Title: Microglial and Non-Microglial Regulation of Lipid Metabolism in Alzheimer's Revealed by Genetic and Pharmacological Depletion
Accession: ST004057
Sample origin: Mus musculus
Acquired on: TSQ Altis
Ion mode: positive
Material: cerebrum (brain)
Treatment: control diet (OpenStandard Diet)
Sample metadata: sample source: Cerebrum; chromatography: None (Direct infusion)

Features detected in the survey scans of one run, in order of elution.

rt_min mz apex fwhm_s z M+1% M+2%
0.43 671.5 2.9e5 43 - - -
0.43 889.3 2.7e5 12 - - -
0.43 966.9 2.7e5 18 - - -
0.43 521.3 2.6e5 54 - - -
0.45 703.5 6.6e5 17 - - -
0.45 882.4 2.5e5 8 - - -
0.45 940.4 2.4e5 15 - - -
0.45 555.4 2.3e5 43 - - -
0.45 677.0 2.3e5 14 - - -
0.47 777.6 9.4e5 15 - - -
0.47 980.0 2.7e5 22 1 98 -
0.47 895.8 2.5e5 40 - - -
0.47 675.9 2.5e5 15 - - -
0.47 944.8 2.3e5 23 - - -
0.47 953.4 2.3e5 21 - - -
0.47 960.5 2.3e5 19 1 91 -
0.48 871.2 6.0e5 5 - - -
0.48 578.4 3.8e5 9 - - -
0.48 942.8 3.2e5 13 - - -
0.48 845.8 2.8e5 8 - - -
0.48 956.1 2.6e5 13 - - -
0.48 991.5 2.4e5 10 - - -
0.48 932.4 2.3e5 21 - - -
0.48 729.1 2.3e5 9 - - -
0.48 500.4 2.3e5 41 - - -
0.50 649.2 4.1e5 31 - - -
0.50 648.7 3.4e5 12 - - -
0.50 553.4 3.2e5 16 - - -
0.50 557.3 3.2e5 41 - - -
0.50 866.0 2.6e5 8 - - -
0.50 512.8 2.5e5 14 - - -
0.50 905.0 2.5e5 12 - - -
0.50 931.6 2.4e5 10 - - -
0.50 955.0 2.3e5 21 - - -
0.52 922.9 3.4e5 12 - - -
0.52 702.1 2.3e5 5 - - -
0.53 664.5 5.0e5 4 - - -
0.53 715.2 2.3e5 11 - - -
0.55 868.2 4.4e5 17 - - -
0.55 994.9 3.3e5 29 1 97 -
0.57 599.4 1.1e6 20 - - -
0.57 860.6 8.2e5 4 - - -
0.57 719.1 2.5e5 16 - - -
0.57 862.4 2.2e5 7 - - -
0.58 956.8 2.6e5 41 - - -
0.58 905.9 2.3e5 9 - - -
0.58 907.4 2.2e5 25 - - -
0.60 912.3 4.2e5 16 - - -
0.60 986.7 4.1e5 6 - - -
0.60 885.8 3.2e5 22 - - -
0.60 595.2 2.4e5 8 - - -
0.62 580.4 6.6e5 5 - - -
0.62 579.4 5.8e5 15 - - -
0.62 551.0 2.3e5 17 - - -
0.63 933.5 3.5e5 8 - - -
0.63 939.8 2.8e5 295 - - -
0.63 877.8 2.6e5 11 - - -
0.63 639.4 2.6e5 275 - - -
0.63 947.0 2.3e5 273 - - -
0.65 978.8 2.4e5 9 - - -
0.65 920.7 2.4e5 22 - - -
0.65 582.5 2.4e5 37 - - -
0.65 713.3 2.4e5 6 - - -
0.65 983.5 2.3e5 282 - - -
0.67 621.5 5.5e5 11 - - -
0.67 828.8 3.3e5 12 - - -
0.67 924.6 2.6e5 19 - - -
0.67 507.0 2.6e5 6 - - -
0.67 676.0 2.3e5 8 - - -
0.67 827.0 2.2e5 10 - - -
0.68 595.5 3.0e5 16 - - -
0.68 972.2 2.8e5 17 - - -
0.68 984.2 2.6e5 10 - - -
0.68 887.0 2.6e5 14 - - -
0.68 947.6 2.6e5 276 - - -
0.68 961.9 2.4e5 15 - - -
0.68 998.0 2.4e5 5 - - -
0.70 598.5 6.4e5 6 - - -
0.70 513.3 5.3e5 12 - - -
0.70 906.9 3.9e5 10 - - -
0.70 748.1 3.5e5 12 - - -
0.70 989.4 2.3e5 12 - - -
0.70 878.8 2.3e5 9 - - -
0.72 891.3 3.4e5 15 1 68 -
0.72 924.1 2.7e5 27 - - -
0.72 967.5 2.4e5 20 - - -
0.73 876.7 5.1e5 11 - - -
0.73 887.8 3.2e5 30 - - -
0.73 556.4 2.9e5 4 - - -
0.73 884.0 2.9e5 8 - - -
0.73 846.0 2.9e5 14 - - -
0.73 555.8 2.6e5 13 - - -
0.75 937.8 4.5e5 10 - - -
0.75 749.2 4.2e5 7 - - -
0.75 936.0 2.9e5 13 - - -
0.75 969.3 2.5e5 38 - - -
0.75 986.3 2.3e5 20 - - -
0.75 863.3 2.3e5 12 - - -
0.77 595.6 3.8e5 17 - - -
0.77 967.7 3.1e5 21 - - -
